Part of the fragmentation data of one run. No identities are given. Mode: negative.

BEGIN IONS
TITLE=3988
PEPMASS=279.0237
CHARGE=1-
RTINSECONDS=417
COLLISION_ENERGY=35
61.9880 4
67.0127 2
95.9012 3
105.9668 3
107.0373 39
108.0452 5
116.9277 3
150.0558 100
194.0457 96
END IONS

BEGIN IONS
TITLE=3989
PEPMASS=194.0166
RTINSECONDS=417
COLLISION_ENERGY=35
107.0375 100
108.0452 9
150.0559 100
END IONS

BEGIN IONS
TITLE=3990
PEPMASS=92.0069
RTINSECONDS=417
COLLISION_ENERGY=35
52.8058 86
63.5252 96
64.7038 76
74.0760 90
82.1037 100
85.3125 86
END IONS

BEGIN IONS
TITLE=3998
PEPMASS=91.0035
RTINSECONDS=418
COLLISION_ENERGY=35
53.6515 100
58.8956 98
END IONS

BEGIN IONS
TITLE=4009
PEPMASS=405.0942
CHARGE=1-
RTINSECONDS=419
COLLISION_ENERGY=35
107.0373 15
150.0557 73
194.0456 100
END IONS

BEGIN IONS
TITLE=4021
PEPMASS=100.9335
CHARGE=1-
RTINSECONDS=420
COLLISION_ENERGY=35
67.0763 48
71.0395 52
83.9032 48
100.9334 100
END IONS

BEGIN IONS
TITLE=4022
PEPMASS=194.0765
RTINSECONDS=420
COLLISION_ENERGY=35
107.0375 100
108.0452 9
150.0559 100
END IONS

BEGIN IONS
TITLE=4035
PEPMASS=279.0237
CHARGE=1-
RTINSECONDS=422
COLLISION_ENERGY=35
61.9881 4
107.0374 44
108.0451 8
150.0558 100
194.0457 96
END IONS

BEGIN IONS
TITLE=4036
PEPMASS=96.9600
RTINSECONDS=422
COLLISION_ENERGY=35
64.0511 1
78.9588 26
79.9571 47
96.9598 100
END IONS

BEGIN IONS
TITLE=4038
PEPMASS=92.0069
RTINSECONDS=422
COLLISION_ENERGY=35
50.8909 73
52.5596 72
56.9968 100
62.0654 59
64.6722 66
END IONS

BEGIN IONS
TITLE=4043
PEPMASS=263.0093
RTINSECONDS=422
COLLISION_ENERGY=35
62.9639 67
80.9745 59
107.0374 56
108.0408 40
150.0557 74
151.0591 100
194.0456 33
195.0491 93
199.0376 97
263.0091 14
END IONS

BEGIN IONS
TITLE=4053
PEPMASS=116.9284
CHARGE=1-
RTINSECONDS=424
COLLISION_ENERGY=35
71.0499 2
73.0292 8
99.9255 100
116.9283 87
END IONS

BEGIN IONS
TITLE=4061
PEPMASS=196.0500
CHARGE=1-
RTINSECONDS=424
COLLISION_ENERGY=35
107.0374 100
108.0408 61
108.0451 8
109.0414 14
109.0444 14
150.0557 53
151.0524 6
151.0590 41
152.0613 51
196.0509 27
END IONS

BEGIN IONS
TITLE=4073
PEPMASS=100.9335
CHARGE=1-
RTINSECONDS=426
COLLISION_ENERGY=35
57.0111 68
57.0343 100
100.9337 78
END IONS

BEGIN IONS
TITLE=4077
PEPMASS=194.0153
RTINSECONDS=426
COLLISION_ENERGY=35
107.0375 99
108.0452 8
150.0559 100
END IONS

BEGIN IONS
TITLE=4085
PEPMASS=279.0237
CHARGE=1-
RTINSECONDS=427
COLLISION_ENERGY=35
61.9881 4
99.0150 2
107.0373 45
108.0451 4
150.0557 93
194.0457 100
END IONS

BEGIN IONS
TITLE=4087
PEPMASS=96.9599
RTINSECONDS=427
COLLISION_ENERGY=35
78.9587 27
79.9571 51
96.9598 100
END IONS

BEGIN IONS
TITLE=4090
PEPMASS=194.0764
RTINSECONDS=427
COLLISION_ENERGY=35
107.0374 100
108.0452 9
150.0558 99
END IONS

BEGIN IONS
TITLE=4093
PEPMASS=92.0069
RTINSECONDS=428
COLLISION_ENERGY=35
66.3438 100
71.0682 100
86.3103 99
END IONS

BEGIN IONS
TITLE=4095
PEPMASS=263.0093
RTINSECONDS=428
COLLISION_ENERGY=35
62.9638 77
80.9744 60
107.0372 40
108.0407 32
150.0559 60
151.0526 12
151.0590 86
194.0456 33
195.0491 85
199.0375 100
END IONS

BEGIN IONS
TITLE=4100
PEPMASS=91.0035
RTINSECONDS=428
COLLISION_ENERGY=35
56.1674 100
75.3387 98
78.4390 100
END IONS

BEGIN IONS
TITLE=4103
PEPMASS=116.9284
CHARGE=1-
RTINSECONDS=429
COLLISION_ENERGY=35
73.0293 6
99.9255 100
100.9257 2
116.9282 89
END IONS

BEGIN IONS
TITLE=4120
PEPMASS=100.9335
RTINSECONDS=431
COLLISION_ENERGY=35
51.6552 40
52.3970 45
57.0344 58
61.9725 43
64.5914 43
100.9333 100
END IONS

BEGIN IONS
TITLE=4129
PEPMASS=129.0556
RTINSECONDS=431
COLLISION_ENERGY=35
61.9441 10
77.9780 10
85.0260 10
85.0294 18
98.9389 100
105.9682 10
END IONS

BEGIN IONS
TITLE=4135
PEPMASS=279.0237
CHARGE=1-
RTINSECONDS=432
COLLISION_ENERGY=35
61.9880 6
87.8815 2
97.9397 2
107.0374 48
108.0452 7
150.0557 96
194.0456 100
210.0823 2
272.2349 3
END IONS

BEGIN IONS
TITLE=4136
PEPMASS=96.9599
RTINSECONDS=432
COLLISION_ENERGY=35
52.2846 1
61.7989 1
66.3218 1
71.6048 1
78.9587 31
79.9571 48
96.9598 100
END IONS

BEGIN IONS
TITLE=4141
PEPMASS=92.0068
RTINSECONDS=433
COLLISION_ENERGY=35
56.4178 90
57.0019 100
76.3802 86
END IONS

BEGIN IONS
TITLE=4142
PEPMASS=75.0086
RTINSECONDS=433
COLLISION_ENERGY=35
58.4736 10
75.0084 100
END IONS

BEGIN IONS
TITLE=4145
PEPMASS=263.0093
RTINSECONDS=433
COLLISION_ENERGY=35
62.9638 74
80.9744 58
107.0374 36
108.0408 25
150.0556 45
151.0589 50
194.0457 30
195.0490 67
199.0375 100
263.0086 18
END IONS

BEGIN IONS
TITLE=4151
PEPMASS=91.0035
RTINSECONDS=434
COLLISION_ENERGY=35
52.0778 94
52.0855 94
54.4611 97
56.5318 87
59.8602 87
66.9119 92
70.1086 100
71.8483 90
88.8470 94
END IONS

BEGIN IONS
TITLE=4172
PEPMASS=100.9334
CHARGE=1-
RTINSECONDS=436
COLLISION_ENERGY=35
57.0345 49
85.8927 37
100.9333 100
END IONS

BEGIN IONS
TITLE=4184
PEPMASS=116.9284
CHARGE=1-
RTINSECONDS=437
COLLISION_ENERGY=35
73.0291 6
99.9255 100
116.9282 90
END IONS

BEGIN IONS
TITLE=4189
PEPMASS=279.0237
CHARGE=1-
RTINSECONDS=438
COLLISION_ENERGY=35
61.9882 7
107.0374 52
108.0451 6
108.9002 3
111.0974 3
114.1360 3
150.0558 100
155.8578 3
194.0456 100
END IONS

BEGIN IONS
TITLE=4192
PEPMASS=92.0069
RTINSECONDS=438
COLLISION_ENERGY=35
52.9893 86
64.9157 100
65.2510 76
71.9844 76
81.7424 99
END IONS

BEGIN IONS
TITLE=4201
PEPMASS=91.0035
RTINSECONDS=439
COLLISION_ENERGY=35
55.7453 97
56.3879 100
58.7883 91
69.4995 89
78.9446 86
END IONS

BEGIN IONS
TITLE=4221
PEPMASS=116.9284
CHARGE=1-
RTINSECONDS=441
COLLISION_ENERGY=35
73.0292 7
99.9255 100
100.9257 2
116.9282 79
END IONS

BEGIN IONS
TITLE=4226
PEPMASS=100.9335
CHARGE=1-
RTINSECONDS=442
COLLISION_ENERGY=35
50.0735 49
50.5096 48
52.2642 43
58.4861 39
62.1527 37
67.8781 37
78.1751 44
100.9334 100
END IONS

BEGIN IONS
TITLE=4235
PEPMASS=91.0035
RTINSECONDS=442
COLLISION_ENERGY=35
61.0529 100
61.1685 94
69.2016 95
END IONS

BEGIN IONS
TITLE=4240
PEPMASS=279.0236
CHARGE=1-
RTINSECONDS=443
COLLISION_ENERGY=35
60.9552 2
61.9880 4
107.0374 39
150.0557 86
194.0456 100
END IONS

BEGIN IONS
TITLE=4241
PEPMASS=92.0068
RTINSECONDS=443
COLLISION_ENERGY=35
52.5329 82
55.8725 87
57.7605 84
64.6166 78
67.5297 100
END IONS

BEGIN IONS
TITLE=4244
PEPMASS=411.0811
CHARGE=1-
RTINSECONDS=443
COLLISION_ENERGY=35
107.0373 10
133.8340 2
150.0557 78
165.0456 2
194.0456 100
197.0938 2
304.9880 2
END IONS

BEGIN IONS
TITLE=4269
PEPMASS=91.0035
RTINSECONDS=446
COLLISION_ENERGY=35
51.8236 76
52.5056 81
54.0735 100
62.8504 84
75.6257 85
END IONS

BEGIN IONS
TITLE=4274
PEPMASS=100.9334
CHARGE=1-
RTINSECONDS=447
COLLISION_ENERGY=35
56.9474 27
59.0852 27
100.9333 100
END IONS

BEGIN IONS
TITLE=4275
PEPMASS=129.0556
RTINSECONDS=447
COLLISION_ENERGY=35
98.0209 10
98.9388 100
126.9458 11
129.0554 14
END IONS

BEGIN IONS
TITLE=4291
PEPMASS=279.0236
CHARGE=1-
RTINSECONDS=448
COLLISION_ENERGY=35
61.9881 7
107.0374 48
108.0451 5
116.0940 4
129.8872 4
150.0557 100
194.0456 92
END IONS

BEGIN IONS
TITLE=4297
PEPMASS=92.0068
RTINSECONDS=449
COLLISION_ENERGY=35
50.5805 97
58.7100 100
64.5356 94
67.5191 85
82.4473 93
END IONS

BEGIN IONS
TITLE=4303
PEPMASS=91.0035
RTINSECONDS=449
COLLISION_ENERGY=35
56.4291 100
58.8453 96
63.8335 83
63.8724 78
71.5046 78
79.1884 94
85.4212 80
86.0851 89
END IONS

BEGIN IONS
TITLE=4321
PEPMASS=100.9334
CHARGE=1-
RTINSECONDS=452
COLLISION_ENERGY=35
51.0736 37
55.0716 35
83.9308 58
100.9334 100
END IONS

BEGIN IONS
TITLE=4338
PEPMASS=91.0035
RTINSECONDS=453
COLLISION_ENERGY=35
50.5631 100
52.0885 92
53.0014 95
61.2035 87
62.8927 96
63.6773 76
64.3451 96
68.5927 98
70.3823 99
70.4357 97
END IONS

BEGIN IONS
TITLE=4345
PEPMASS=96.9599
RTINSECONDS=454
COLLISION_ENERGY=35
64.9006 1
64.9028 1
78.9587 35
79.9571 46
91.0987 1
96.9598 100
END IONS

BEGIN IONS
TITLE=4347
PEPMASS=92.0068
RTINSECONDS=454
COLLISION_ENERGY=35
71.7300 100
74.8078 99
75.2382 88
END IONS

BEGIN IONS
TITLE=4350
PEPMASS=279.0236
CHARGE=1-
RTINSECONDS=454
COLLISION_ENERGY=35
61.9880 4
107.0374 45
108.0453 9
146.9364 3
150.0558 100
194.0456 97
217.0290 4
END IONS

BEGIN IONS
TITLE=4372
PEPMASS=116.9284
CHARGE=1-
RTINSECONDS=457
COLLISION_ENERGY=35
73.0293 8
99.9255 100
116.9282 77
END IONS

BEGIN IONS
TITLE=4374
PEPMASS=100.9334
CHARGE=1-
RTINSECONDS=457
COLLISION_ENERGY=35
86.2604 28
87.8502 25
87.9036 25
89.2544 28
100.9333 100
END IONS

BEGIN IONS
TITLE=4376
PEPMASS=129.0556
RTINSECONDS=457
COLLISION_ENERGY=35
51.9168 9
54.9201 9
85.0292 10
94.0074 9
98.9388 100
102.0384 9
129.0553 11
END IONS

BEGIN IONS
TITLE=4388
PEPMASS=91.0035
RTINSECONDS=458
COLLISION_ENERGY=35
56.4249 100
58.8166 98
72.4286 89
86.2853 98
END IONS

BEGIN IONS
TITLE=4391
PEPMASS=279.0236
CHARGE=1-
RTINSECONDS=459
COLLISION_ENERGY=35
86.8859 2
107.0374 39
108.0452 6
150.0557 100
153.8344 3
189.8103 3
194.0456 91
213.9827 3
243.1239 6
END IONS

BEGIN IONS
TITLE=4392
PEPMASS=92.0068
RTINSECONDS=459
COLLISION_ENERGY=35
55.4246 90
61.0048 100
64.6530 99
67.6766 89
71.7470 88
75.4875 91
END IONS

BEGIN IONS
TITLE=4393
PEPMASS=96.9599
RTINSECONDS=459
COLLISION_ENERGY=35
74.8887 2
78.9588 37
79.9571 48
96.9598 100
END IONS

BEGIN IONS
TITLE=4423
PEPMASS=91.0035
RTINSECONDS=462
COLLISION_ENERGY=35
50.4852 81
52.9696 100
61.8113 88
71.5846 98
76.2597 97
77.3923 80
END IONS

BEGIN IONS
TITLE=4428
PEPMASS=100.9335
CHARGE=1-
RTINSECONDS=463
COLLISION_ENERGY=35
57.0340 44
57.0477 42
83.9306 55
100.9334 100
END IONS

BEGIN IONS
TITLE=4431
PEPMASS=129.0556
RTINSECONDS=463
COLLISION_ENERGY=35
64.9412 8
73.0332 9
85.0293 12
97.9312 12
98.9389 100
END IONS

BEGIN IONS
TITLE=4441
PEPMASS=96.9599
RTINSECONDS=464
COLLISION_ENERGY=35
52.0141 1
78.9587 30
79.9571 51
96.9598 100
END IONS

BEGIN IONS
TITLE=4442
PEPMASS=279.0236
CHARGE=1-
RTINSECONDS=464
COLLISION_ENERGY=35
61.9881 6
107.0373 51
108.0451 6
150.0558 85
165.1528 3
165.1833 3
194.0456 100
243.1231 3
257.8832 3
END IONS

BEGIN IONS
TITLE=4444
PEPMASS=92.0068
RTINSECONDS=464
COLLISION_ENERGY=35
50.4427 87
55.9298 100
57.4919 86
59.2702 93
59.8259 92
88.9712 97
END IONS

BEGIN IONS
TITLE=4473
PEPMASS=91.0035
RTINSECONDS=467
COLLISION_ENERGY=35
54.0988 68
56.8374 70
64.0581 79
67.1089 72
67.5171 100
69.8914 67
76.2296 70
END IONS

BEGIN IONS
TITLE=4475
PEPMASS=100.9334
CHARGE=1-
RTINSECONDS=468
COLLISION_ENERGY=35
59.0834 43
78.9858 48
100.9336 100
END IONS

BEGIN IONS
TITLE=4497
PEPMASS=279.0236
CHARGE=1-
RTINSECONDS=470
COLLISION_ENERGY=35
61.9881 7
88.9529 5
107.0374 36
130.0937 5
150.0557 99
152.9174 5
194.0456 100
263.7453 6
END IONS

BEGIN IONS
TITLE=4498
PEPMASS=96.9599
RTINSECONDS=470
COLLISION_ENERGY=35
78.9588 36
79.9571 51
96.9598 100
END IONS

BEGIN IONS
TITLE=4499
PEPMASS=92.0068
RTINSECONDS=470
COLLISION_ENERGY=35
50.8761 97
51.9685 100
82.3390 98
90.1950 96
END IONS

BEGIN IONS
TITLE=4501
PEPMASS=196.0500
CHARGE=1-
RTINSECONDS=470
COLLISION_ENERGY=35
107.0374 100
108.0408 50
108.0449 21
109.0446 14
118.0295 27
150.0557 63
151.0591 38
152.0610 57
181.0009 13
196.0514 24
END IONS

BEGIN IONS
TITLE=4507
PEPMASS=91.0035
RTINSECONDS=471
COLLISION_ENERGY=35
63.3459 97
63.4081 100
END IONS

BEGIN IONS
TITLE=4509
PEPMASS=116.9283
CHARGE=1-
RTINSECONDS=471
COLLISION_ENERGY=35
73.0292 7
99.9255 100
100.9257 2
116.9282 83
END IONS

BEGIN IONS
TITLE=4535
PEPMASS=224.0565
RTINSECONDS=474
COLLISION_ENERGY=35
94.0296 18
110.0246 15
123.0324 57
124.0402 100
138.0195 41
167.0216 11
180.0661 17
224.0564 27
END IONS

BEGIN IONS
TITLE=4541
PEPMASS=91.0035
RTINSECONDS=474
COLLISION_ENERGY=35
54.7735 73
59.1276 100
60.0649 77
60.7139 79
66.7722 91
67.3714 84
67.7902 81
78.5432 74
78.8893 87
86.2135 77
END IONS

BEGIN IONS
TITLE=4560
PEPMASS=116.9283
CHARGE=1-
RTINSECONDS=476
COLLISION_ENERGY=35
71.0500 2
73.0292 7
99.9255 100
100.9258 2
116.9282 83
END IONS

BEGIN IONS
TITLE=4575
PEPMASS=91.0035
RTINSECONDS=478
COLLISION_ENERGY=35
53.3561 75
53.9208 100
57.6572 80
61.4153 82
63.0151 77
63.3149 78
63.5661 89
72.9947 79
85.7671 88
END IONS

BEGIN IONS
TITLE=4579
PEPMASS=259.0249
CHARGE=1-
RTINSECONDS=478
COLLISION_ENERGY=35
79.9569 18
92.0266 20
93.0343 14
102.9486 18
136.0161 12
137.0241 18
159.0448 16
179.0708 65
187.0401 10
259.0246 100
END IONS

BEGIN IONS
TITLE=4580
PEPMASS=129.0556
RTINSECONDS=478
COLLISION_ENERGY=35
54.6226 6
57.4344 5
61.9882 8
62.4534 6
62.4644 5
78.6054 5
88.8494 5
93.7614 6
96.5825 5
98.9389 100
END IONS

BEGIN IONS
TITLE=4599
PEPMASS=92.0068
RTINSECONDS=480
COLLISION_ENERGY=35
50.9587 72
51.7328 74
51.7720 100
54.7166 83
59.4636 95
62.2984 82
71.7272 74
80.0020 76
END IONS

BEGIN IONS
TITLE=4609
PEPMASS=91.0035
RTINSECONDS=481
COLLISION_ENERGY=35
54.8039 74
56.5585 81
57.7778 77
57.9944 71
61.4209 77
61.9021 85
64.2069 90
67.3052 75
67.5183 100
75.6320 72
END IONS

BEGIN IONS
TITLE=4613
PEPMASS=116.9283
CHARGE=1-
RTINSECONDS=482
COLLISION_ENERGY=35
73.0292 6
99.9255 100
100.9257 2
116.9282 85
END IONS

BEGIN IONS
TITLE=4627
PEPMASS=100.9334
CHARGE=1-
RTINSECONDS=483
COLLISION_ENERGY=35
52.1172 28
72.6957 34
83.9306 33
88.7847 25
100.9333 100
END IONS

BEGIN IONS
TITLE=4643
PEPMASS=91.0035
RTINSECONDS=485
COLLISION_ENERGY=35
53.0539 100
73.9939 90
74.5614 87
74.7113 85
81.2656 92
83.9606 89
89.2766 82
END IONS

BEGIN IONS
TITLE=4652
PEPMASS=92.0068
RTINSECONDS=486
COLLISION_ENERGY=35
51.7537 89
60.2707 100
63.3926 93
73.2040 81
75.7321 91
82.9426 83
90.3072 100
END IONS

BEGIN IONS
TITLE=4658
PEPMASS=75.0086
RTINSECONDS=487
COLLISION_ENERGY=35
52.5505 15
53.4694 14
53.9183 19
54.3857 17
54.7217 17
57.0217 20
62.0972 15
75.0084 100
END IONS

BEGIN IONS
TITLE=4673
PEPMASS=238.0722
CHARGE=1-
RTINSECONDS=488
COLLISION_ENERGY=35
107.0374 13
122.0244 14
123.0323 50
124.0402 100
150.0193 28
150.0555 12
179.0590 20
194.0821 13
220.0609 17
238.0721 36
END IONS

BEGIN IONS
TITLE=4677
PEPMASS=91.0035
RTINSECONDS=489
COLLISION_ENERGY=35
54.2526 83
55.5565 84
56.4103 80
56.4504 82
63.0335 83
66.4158 79
73.8706 100
86.6990 96
END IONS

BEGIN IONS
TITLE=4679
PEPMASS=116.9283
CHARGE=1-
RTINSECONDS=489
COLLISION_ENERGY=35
73.0292 6
99.9255 100
100.9257 3
116.9282 84
END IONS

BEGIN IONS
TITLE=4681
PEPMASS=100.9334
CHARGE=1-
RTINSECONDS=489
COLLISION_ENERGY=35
83.9307 58
86.9939 33
100.9334 100
END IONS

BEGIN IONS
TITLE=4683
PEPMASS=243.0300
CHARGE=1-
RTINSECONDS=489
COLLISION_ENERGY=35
79.9571 14
118.9660 41
146.9608 99
160.9764 5
171.0452 5
174.9557 71
183.0121 9
187.0399 5
199.0596 9
243.0298 100
END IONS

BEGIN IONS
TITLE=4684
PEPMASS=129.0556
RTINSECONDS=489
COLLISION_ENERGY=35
67.0574 5
85.0294 5
85.9263 6
97.9309 12
98.9389 100
129.0554 7
END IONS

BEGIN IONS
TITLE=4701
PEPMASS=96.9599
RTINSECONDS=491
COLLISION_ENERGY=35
78.9587 42
79.9571 52
90.9430 2
96.9598 100
END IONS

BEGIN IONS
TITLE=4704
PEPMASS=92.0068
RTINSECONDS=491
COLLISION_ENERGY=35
50.5001 100
68.9158 100
END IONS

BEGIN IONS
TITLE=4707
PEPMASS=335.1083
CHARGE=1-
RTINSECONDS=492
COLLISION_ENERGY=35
57.0729 87
79.9502 93
124.0773 100
136.0762 94
202.0161 99
247.8634 90
256.7619 85
END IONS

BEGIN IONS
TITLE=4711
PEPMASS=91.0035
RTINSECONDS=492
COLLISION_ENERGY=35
61.0069 89
73.0446 95
88.6932 100
END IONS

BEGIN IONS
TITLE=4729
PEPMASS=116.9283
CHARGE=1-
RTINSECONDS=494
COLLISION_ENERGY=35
73.0292 5
99.9255 100
100.9257 3
116.9282 79
END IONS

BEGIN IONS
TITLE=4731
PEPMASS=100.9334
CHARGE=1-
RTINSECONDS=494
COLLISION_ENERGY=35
77.5562 38
83.9306 43
100.9334 100
END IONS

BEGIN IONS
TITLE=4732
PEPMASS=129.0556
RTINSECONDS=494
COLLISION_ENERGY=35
55.6874 6
62.6967 6
65.7379 6
87.5552 6
98.9389 100
106.6531 7
END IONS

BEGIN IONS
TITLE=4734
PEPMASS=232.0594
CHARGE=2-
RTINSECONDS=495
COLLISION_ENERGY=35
79.9571 28
80.9647 4
96.9598 100
136.9321 3
173.5355 31
173.5449 11
175.9421 4
232.0597 3
289.6105 4
367.1581 13
END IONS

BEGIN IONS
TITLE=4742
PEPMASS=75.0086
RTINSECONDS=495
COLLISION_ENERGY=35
50.5334 16
63.3053 15
64.4370 15
70.1582 15
70.9632 18
75.0084 100
END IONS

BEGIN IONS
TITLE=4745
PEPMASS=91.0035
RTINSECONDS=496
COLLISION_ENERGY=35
56.5945 83
60.0735 88
86.8131 100
88.3701 100
89.4561 99
END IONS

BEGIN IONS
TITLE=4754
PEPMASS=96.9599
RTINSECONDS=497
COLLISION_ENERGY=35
57.9461 2
76.8792 2
78.9587 43
79.9570 53
96.9598 100
END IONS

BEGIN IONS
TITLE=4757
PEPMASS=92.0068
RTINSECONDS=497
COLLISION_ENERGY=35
91.2111 100
END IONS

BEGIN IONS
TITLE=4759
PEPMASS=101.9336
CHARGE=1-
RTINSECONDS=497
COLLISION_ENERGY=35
67.8034 88
71.0341 78
71.2336 100
82.8202 95
99.2011 98
END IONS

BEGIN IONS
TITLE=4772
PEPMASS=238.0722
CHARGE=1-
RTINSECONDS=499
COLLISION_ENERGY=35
96.9599 10
107.0374 8
122.0245 10
123.0322 57
124.0400 100
150.0193 20
179.0587 12
194.0816 21
220.0615 14
238.0719 25
END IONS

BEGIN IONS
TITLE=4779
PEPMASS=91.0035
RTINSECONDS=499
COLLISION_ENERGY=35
58.2649 96
58.7604 100
64.3843 97
76.7102 94
END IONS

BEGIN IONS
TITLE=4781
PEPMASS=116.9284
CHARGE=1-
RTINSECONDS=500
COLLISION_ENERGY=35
73.0292 5
99.9255 100
100.9257 3
116.9282 74
END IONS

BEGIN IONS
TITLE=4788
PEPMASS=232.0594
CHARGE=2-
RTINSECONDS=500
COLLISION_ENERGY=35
79.9570 34
80.9650 5
96.9598 100
129.9361 4
142.9441 4
173.5394 25
175.9418 4
232.0590 6
367.1570 14
368.1629 4
END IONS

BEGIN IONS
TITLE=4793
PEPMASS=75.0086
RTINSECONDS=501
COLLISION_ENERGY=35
59.1154 15
59.3799 14
75.0084 100
END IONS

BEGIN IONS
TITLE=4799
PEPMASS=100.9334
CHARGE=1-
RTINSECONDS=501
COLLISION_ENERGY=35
57.0342 36
72.0686 26
83.9306 39
100.9334 100
END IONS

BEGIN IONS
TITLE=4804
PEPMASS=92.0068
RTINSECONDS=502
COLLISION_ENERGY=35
62.1357 95
72.2101 87
74.5164 100
88.8365 95
END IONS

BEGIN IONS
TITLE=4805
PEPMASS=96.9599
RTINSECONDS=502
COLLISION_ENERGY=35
52.9561 2
62.9671 2
78.9587 39
79.9570 45
96.9598 100
END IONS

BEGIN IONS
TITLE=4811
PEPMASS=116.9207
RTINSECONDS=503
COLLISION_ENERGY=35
73.0293 6
99.9255 100
100.9256 3
END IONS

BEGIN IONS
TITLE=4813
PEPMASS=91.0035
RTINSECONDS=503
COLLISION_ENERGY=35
63.5064 100
70.5562 84
73.1213 86
END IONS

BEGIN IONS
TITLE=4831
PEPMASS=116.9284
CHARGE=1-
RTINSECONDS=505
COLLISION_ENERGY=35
73.0292 6
99.9255 100
116.9282 84
END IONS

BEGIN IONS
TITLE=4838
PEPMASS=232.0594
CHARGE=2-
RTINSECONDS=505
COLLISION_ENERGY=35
57.9754 4
79.9571 29
80.9649 4
96.9598 100
97.9464 5
129.9359 6
142.9441 4
148.0437 4
173.5370 9
367.1591 10
END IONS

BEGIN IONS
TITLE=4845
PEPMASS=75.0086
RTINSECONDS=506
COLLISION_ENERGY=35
50.0811 13
60.1497 12
61.7296 12
62.0636 13
75.0084 100
END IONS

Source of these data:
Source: Homo sapiens
Acquired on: Thermo Fusion Tribrid Orbitrap
Sample: material: colon biopsy; treatment: after FMT-AID; clinical group: ulcerative colitis; factor: Post-FMT; chromatography: Reversed phase; ACQUITY UPLC CSH C18 (100 x 1 mm, 1.7 um); sample source: Biopsy
Title: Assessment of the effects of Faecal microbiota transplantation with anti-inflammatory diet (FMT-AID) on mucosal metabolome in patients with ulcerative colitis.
